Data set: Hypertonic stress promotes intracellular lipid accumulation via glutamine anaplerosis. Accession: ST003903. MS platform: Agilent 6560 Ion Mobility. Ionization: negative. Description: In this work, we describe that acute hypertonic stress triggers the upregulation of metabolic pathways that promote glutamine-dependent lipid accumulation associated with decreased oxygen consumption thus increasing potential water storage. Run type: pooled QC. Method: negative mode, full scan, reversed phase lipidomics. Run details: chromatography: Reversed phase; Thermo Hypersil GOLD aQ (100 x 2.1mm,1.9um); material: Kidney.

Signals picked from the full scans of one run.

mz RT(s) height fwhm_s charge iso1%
1193.0820 1055 8.3e3 9 - -
1422.9495 1056 2.0e4 23 - -
844.9476 1056 1.7e4 97 - -
645.0318 1056 1.4e4 340 - -
631.0274 1056 1.4e4 55 - -
811.0495 1056 1.4e4 453 - -
581.0236 1056 1.4e4 7 - -
787.0472 1056 1.3e4 451 - -
745.0416 1056 1.3e4 452 - -
263.0022 1056 1.2e4 31 - -
186.9999 1056 9.1e3 22 - -
111.0451 1056 8.6e3 31 - -
1205.0855 1056 8.1e3 14 - -
848.6745 1057 2.4e4 38 - -
875.0550 1057 1.2e4 488 - -
891.0558 1057 1.2e4 503 - -
369.0342 1057 1.1e4 11 - -
1121.0742 1057 9.1e3 387 - -
633.0336 1058 1.6e4 448 - -
1447.9616 1058 1.4e4 24 1 94
823.0494 1058 1.4e4 449 - -
242.9875 1058 1.4e4 8 - -
699.4799 1058 1.3e4 25 2 93
1113.0752 1058 9.1e3 382 - -
1159.0791 1058 9.1e3 354 - -
1157.0803 1058 8.7e3 354 - -
1421.9461 1059 2.2e4 25 - -
481.0099 1059 1.4e4 33 - -
1094.9314 1059 1.4e4 156 - -
695.0364 1059 1.4e4 401 - -
785.0480 1059 1.4e4 437 - -
833.0512 1059 1.3e4 434 - -
859.0531 1059 1.2e4 427 - -
897.0568 1059 1.2e4 446 - -
907.0578 1059 1.2e4 450 - -
977.0636 1059 1.1e4 434 - -
1015.0640 1059 1.1e4 398 - -
997.0645 1059 1.1e4 396 - -
1123.0746 1059 8.7e3 356 - -
185.0279 1059 8.4e3 12 - -
1173.0811 1059 8.2e3 42 - -
1201.0877 1059 8.1e3 11 - -
427.0160 1060 1.5e4 152 - -
474.2859 1060 1.3e4 158 - -
923.0587 1060 1.1e4 440 - -
1095.0716 1060 9.0e3 388 - -
1171.0816 1060 8.2e3 324 - -
659.0354 1061 1.5e4 447 - -
431.0048 1061 1.5e4 33 - -
697.0396 1061 1.4e4 448 - -
329.0054 1061 1.3e4 24 - -
553.0261 1061 1.3e4 447 - -
851.0529 1061 1.2e4 452 - -
266.9995 1061 1.1e4 41 - -
1047.0663 1061 1.0e4 393 - -
1069.0712 1061 9.6e3 384 - -
1133.0737 1061 9.4e3 388 - -
994.9380 1061 9.4e3 20 - -
459.2291 1061 8.3e3 11 - -
447.0190 1062 1.5e4 445 - -
543.0273 1062 1.5e4 450 - -
637.0338 1062 1.4e4 447 - -
863.0548 1062 1.3e4 496 - -
849.0535 1062 1.3e4 452 - -
1029.0654 1062 1.1e4 166 - -
272.9971 1062 9.7e3 7 - -
1099.0739 1062 9.6e3 383 - -
1155.0802 1062 8.0e3 34 - -
531.0204 1063 1.6e4 448 - -
741.0421 1063 1.4e4 448 - -
336.9993 1063 1.3e4 21 - -
635.0345 1063 1.3e4 445 - -
337.0278 1063 1.1e4 35 - -
589.0312 1064 1.4e4 445 - -
599.0287 1064 1.4e4 380 - -
831.0514 1064 1.2e4 497 - -
1143.0787 1064 8.8e3 376 - -
229.0081 1064 7.8e3 16 - -
425.0137 1065 1.4e4 445 - -
407.0111 1065 1.4e4 168 - -
681.0356 1065 1.3e4 453 - -
521.0233 1065 1.3e4 447 - -
925.0594 1065 1.1e4 445 - -
234.9999 1065 8.8e3 19 - -
1191.0816 1065 8.3e3 29 - -
567.0262 1066 1.4e4 449 - -
260.9977 1066 8.8e3 20 - -
243.0049 1066 8.7e3 9 - -
214.9959 1066 8.7e3 10 - -
209.0035 1066 8.6e3 19 - -
1175.0808 1066 8.5e3 115 - -
1165.0788 1066 8.0e3 19 - -
707.0406 1067 1.5e4 447 - -
677.0361 1067 1.4e4 450 - -
242.9917 1067 1.4e4 9 - -
757.0447 1067 1.4e4 441 - -
264.9963 1067 1.2e4 7 - -
273.0087 1067 1.2e4 23 - -
219.0034 1067 9.4e3 16 - -
212.9977 1067 8.7e3 23 - -
747.0438 1068 1.4e4 446 - -
242.9878 1068 1.3e4 16 - -
815.0497 1068 1.3e4 448 - -
901.0562 1068 1.2e4 451 - -
1023.0675 1068 1.0e4 400 - -
211.0002 1068 8.4e3 14 - -
953.0609 1069 1.1e4 451 - -
215.0925 1069 1.0e4 32 - -
220.9852 1069 1.0e4 25 - -
1079.0706 1069 9.2e3 374 - -
185.0815 1069 8.1e3 8 - -
594.4118 1070 1.6e4 215 - -
915.9102 1070 1.1e4 15 - -
357.1904 1070 7.8e3 28 - -
885.9001 1071 1.8e4 24 1 68
285.2067 1071 1.1e4 222 - -
1478.0123 1073 1.0e4 29 1 100
229.1442 1074 1.3e4 346 - -
1439.9962 1075 1.1e4 14 1 88
816.5791 1075 8.4e3 7 - -
1413.9799 1076 2.3e4 17 1 85
244.9858 1077 1.2e4 6 - -
294.9952 1080 9.9e3 11 - -
313.2381 1080 9.9e3 25 - -
431.2287 1080 8.0e3 6 - -
243.1233 1080 7.8e3 13 - -
703.7333 1081 1.4e4 31 - -
201.1131 1081 9.5e3 24 - -
595.4110 1081 9.2e3 11 - -
315.1448 1081 8.0e3 11 - -
299.1856 1081 7.7e3 13 - -
689.7171 1082 8.3e3 6 - -
297.0041 1083 9.1e3 14 - -
185.0818 1083 8.8e3 11 - -
387.2020 1083 8.7e3 30 - -
111.0451 1083 8.4e3 23 - -
1185.0828 1083 8.0e3 168 - -
317.1600 1084 8.1e3 18 - -
327.2536 1084 7.7e3 16 - -
894.9441 1085 1.8e4 64 - -
895.0558 1085 1.2e4 445 - -
1177.0784 1085 9.2e3 195 - -
794.9520 1085 8.7e3 22 - -
292.9975 1086 1.1e4 20 - -
186.9997 1086 9.0e3 8 - -
1169.0809 1086 8.0e3 17 - -
459.2286 1086 8.0e3 19 - -
689.0394 1087 1.4e4 447 - -
296.9972 1087 1.4e4 11 - -
813.0503 1087 1.3e4 450 - -
266.9879 1087 1.1e4 10 - -
987.0620 1087 1.1e4 438 - -
1145.0760 1087 9.9e3 390 - -
267.0057 1087 9.4e3 10 - -
265.0086 1087 9.3e3 15 - -
499.0203 1088 1.6e4 445 - -
1294.9172 1088 1.1e4 155 - -
1457.0311 1088 1.0e4 17 - -
239.0591 1088 9.2e3 6 - -
212.9983 1088 9.2e3 13 - -
232.9852 1088 8.1e3 6 - -
1179.0797 1088 8.0e3 125 - -
503.0210 1089 1.4e4 300 - -
264.9910 1089 1.2e4 18 - -
1003.0634 1089 1.1e4 435 - -
251.0025 1089 1.1e4 67 - -
243.0043 1089 9.4e3 19 - -
1480.0322 1089 8.9e3 15 - -
1203.0841 1089 8.5e3 131 - -
1449.9769 1090 1.9e4 25 1 95
276.9927 1090 1.6e4 6 - -
727.0397 1090 1.4e4 447 - -
871.0544 1090 1.2e4 454 - -
713.4946 1090 1.2e4 27 - -
1244.9208 1090 1.2e4 195 - -
1127.0768 1090 9.0e3 370 - -
211.0004 1090 8.6e3 17 - -
944.9410 1091 2.1e4 143 - -
474.2855 1091 1.3e4 123 - -
947.0604 1091 1.2e4 450 - -
1041.0684 1091 9.9e3 397 - -
219.0035 1091 8.6e3 19 - -
393.0108 1092 1.2e4 27 - -
1075.0687 1092 9.4e3 372 - -
1135.0752 1092 8.8e3 360 - -
207.0042 1092 7.7e3 11 - -
527.0241 1094 1.6e4 444 - -
303.0035 1094 1.4e4 159 - -
719.0417 1094 1.4e4 448 - -
653.0367 1094 1.3e4 450 - -
1094.9303 1094 1.3e4 278 - -
282.9993 1094 1.3e4 17 - -
714.0135 1094 1.1e4 20 - -
955.0613 1094 1.1e4 445 - -
271.0009 1094 1.1e4 15 - -
283.0165 1094 1.0e4 8 - -
1033.0650 1094 9.9e3 398 - -
1103.0719 1094 9.8e3 396 - -
271.0179 1094 8.0e3 9 - -
381.0079 1095 1.6e4 160 - -
709.0389 1095 1.5e4 449 - -
607.0328 1095 1.4e4 450 - -
701.0391 1095 1.4e4 452 - -
819.0500 1095 1.3e4 440 - -
857.0529 1095 1.2e4 429 - -
1194.9237 1095 1.1e4 272 - -
967.0616 1095 1.1e4 446 - -
1037.0678 1095 1.0e4 390 - -
1153.0787 1095 7.9e3 242 - -
254.9884 1096 1.4e4 35 - -
685.0396 1096 1.3e4 450 - -
699.0395 1096 1.3e4 340 - -
1044.9343 1096 1.3e4 276 - -
783.0466 1096 1.3e4 443 - -
889.0557 1096 1.3e4 454 - -
327.0036 1096 1.2e4 19 - -
1071.0708 1096 1.1e4 392 - -
995.0642 1096 1.1e4 436 - -
1039.0687 1096 1.0e4 384 - -
1424.9650 1096 9.3e3 16 - -
229.0079 1096 8.6e3 7 - -
593.0312 1097 1.5e4 452 - -
493.0221 1097 1.5e4 227 - -
315.0063 1097 1.3e4 169 - -
1144.9273 1097 1.2e4 275 - -
1067.0704 1097 1.0e4 396 - -
185.0816 1097 8.6e3 8 - -
1183.0826 1097 8.5e3 59 - -
337.0100 1098 1.3e4 12 - -
855.0525 1098 1.2e4 449 - -
292.9995 1098 1.2e4 59 - -
1055.0713 1098 1.0e4 398 - -
261.0006 1098 9.6e3 36 - -
647.0354 1099 1.3e4 229 - -
909.0582 1099 1.2e4 441 - -
296.9967 1099 1.2e4 7 - -
1423.9613 1100 9.8e3 24 - -
495.0191 1101 1.6e4 447 - -
809.0485 1101 1.3e4 448 - -
827.0507 1101 1.3e4 456 - -
483.0191 1102 1.8e4 282 - -
286.9992 1102 1.7e4 152 - -
242.9890 1102 1.7e4 30 - -
541.0265 1102 1.4e4 199 - -
264.9961 1102 1.4e4 18 - -
1376.9681 1102 1.2e4 25 - -
1115.0744 1102 9.7e3 364 - -
367.0095 1103 1.6e4 448 - -
821.0499 1103 1.4e4 450 - -
775.0457 1103 1.3e4 451 - -
311.0042 1103 1.1e4 49 - -
489.2721 1103 8.4e3 6 - -
601.0303 1104 1.5e4 448 - -
577.0282 1104 1.5e4 445 - -
867.0547 1104 1.2e4 451 - -
279.0032 1104 1.1e4 10 - -
274.9988 1105 1.5e4 168 - -
959.0617 1105 1.1e4 447 - -
219.0037 1105 1.0e4 25 - -
214.9958 1105 1.0e4 79 - -
417.0136 1106 1.6e4 443 - -
285.0009 1106 1.4e4 115 - -
575.0295 1106 1.4e4 445 - -
717.7463 1106 8.9e3 28 - -
389.0104 1107 1.6e4 262 - -
731.0414 1107 1.3e4 453 - -
273.0081 1107 1.3e4 26 - -
313.2378 1107 8.8e3 39 - -
369.0044 1108 1.7e4 73 - -
467.0171 1108 1.6e4 445 - -
1375.9630 1108 1.5e4 29 - -
651.0345 1108 1.5e4 447 - -
305.0077 1108 1.4e4 11 - -
1057.0686 1108 1.0e4 389 - -
1442.0154 1109 1.1e4 22 - -
211.0000 1109 8.7e3 33 - -
471.0173 1110 1.5e4 375 - -
397.0135 1110 1.5e4 295 - -
238.9949 1110 8.1e3 9 - -
591.0305 1111 1.5e4 449 - -
703.0414 1111 1.4e4 446 - -
981.0635 1111 1.1e4 443 - -
233.0039 1111 8.9e3 48 - -
743.0427 1112 1.4e4 448 - -
803.0488 1112 1.3e4 450 - -
1443.0219 1112 1.1e4 19 - -
244.9948 1113 1.4e4 26 - -
304.9968 1113 1.4e4 8 - -
241.0055 1113 1.3e4 60 - -
691.0383 1114 1.4e4 444 - -
729.0417 1114 1.4e4 455 - -
294.9946 1114 1.1e4 7 - -
295.0169 1114 9.3e3 7 - -
185.0816 1115 9.9e3 273 - -
260.9968 1115 9.7e3 7 - -
405.0151 1116 2.3e4 440 - -
377.0097 1116 1.6e4 392 - -
327.0028 1116 1.3e4 33 - -
266.9879 1116 1.1e4 20 - -
267.0051 1116 1.0e4 20 - -
232.9852 1116 8.9e3 16 - -
264.9911 1117 1.3e4 35 - -
965.0620 1117 1.1e4 446 - -
1155.0796 1117 8.7e3 290 - -
215.1284 1118 8.5e3 7 - -
207.0049 1119 9.6e3 12 - -
1125.0761 1119 8.6e3 310 - -
505.0191 1120 1.6e4 448 - -
751.0443 1120 1.3e4 449 - -
1181.0803 1120 7.8e3 49 - -
937.0596 1121 1.2e4 436 - -
218.9881 1121 1.1e4 25 - -
250.9944 1121 1.0e4 5 - -
373.1866 1121 8.7e3 21 - -
832.6070 1121 8.4e3 43 - -
337.0000 1122 1.4e4 10 - -
711.0398 1122 1.4e4 448 - -
935.0598 1122 1.2e4 443 - -
212.9966 1122 1.1e4 19 - -
1053.0695 1122 9.6e3 390 - -
1111.0745 1122 9.1e3 368 - -
229.0075 1122 8.8e3 145 - -
192.9908 1123 1.6e4 300 - -
241.0061 1123 1.3e4 13 - -
337.0273 1123 1.1e4 10 - -
251.0103 1123 9.1e3 5 - -
1169.0813 1123 7.8e3 50 - -
295.0003 1124 1.3e4 25 - -
252.9908 1124 1.1e4 274 - -
260.9997 1124 1.0e4 43 - -
1063.0694 1124 9.9e3 337 - -
271.0177 1124 8.5e3 6 - -
387.2021 1124 8.3e3 15 - -
190.9936 1124 7.9e3 10 - -
625.0338 1125 1.5e4 446 - -
728.0349 1125 8.3e3 9 - -
395.0099 1126 1.6e4 390 - -
595.0270 1126 1.5e4 447 - -
485.0183 1126 1.4e4 253 - -
166.9939 1126 7.7e3 13 - -
413.0122 1128 1.7e4 290 - -
254.9882 1128 1.6e4 17 - -
453.0155 1128 1.5e4 448 - -
723.0415 1128 1.4e4 449 - -
639.0358 1128 1.4e4 449 - -
605.0312 1128 1.3e4 449 - -
347.0084 1128 1.3e4 83 - -
305.0075 1128 1.3e4 6 - -
843.0521 1128 1.3e4 451 - -
369.0339 1128 1.1e4 17 - -
303.0025 1129 1.0e4 5 - -
771.0463 1130 1.4e4 448 - -
753.0453 1130 1.4e4 453 - -
829.0513 1130 1.3e4 449 - -
251.0020 1130 1.2e4 19 - -
265.0094 1130 9.5e3 35 - -
219.0035 1130 9.0e3 8 - -
363.0089 1131 1.7e4 444 - -
337.0081 1131 1.5e4 13 - -
523.0226 1132 1.3e4 270 - -
218.9882 1132 1.1e4 8 - -
266.9881 1132 1.1e4 6 - -
271.0029 1132 1.1e4 19 - -
257.1387 1132 7.8e3 27 - -
675.0377 1133 1.5e4 421 - -
244.9965 1133 1.4e4 24 - -
465.0186 1134 1.8e4 444 - -
619.0313 1134 1.5e4 449 - -
667.0371 1134 1.3e4 439 - -
1432.0197 1135 1.9e4 28 - -
399.0121 1135 1.6e4 449 - -
551.0269 1135 1.6e4 448 - -
304.9972 1135 1.4e4 20 - -
1025.0673 1137 1.0e4 416 - -
541.0256 1138 1.4e4 258 - -
297.0019 1138 1.4e4 67 - -
255.0039 1138 1.1e4 10 - -
1009.0664 1138 1.0e4 437 - -
336.9982 1139 1.6e4 6 - -
657.0370 1139 1.4e4 449 - -
503.0174 1139 1.2e4 9 - -
271.0058 1139 1.1e4 16 - -
222.9989 1139 1.1e4 155 - -
1151.0770 1139 8.0e3 325 - -
127.0400 1139 8.0e3 21 - -
489.2718 1140 7.8e3 16 - -
273.0153 1141 1.4e4 15 - -
224.9982 1142 1.4e4 290 - -
1029.0693 1142 9.1e3 6 - -
407.0108 1143 1.4e4 280 - -
733.0428 1143 1.3e4 446 - -
761.0450 1143 1.3e4 454 - -
903.0570 1143 1.2e4 450 - -
212.9989 1143 1.0e4 17 - -
1425.9798 1143 8.9e3 25 - -
281.0001 1144 1.8e4 145 - -
537.0230 1144 1.6e4 449 - -
1081.0708 1144 9.7e3 391 - -
205.0062 1144 8.3e3 10 - -
170.9876 1144 8.1e3 11 - -
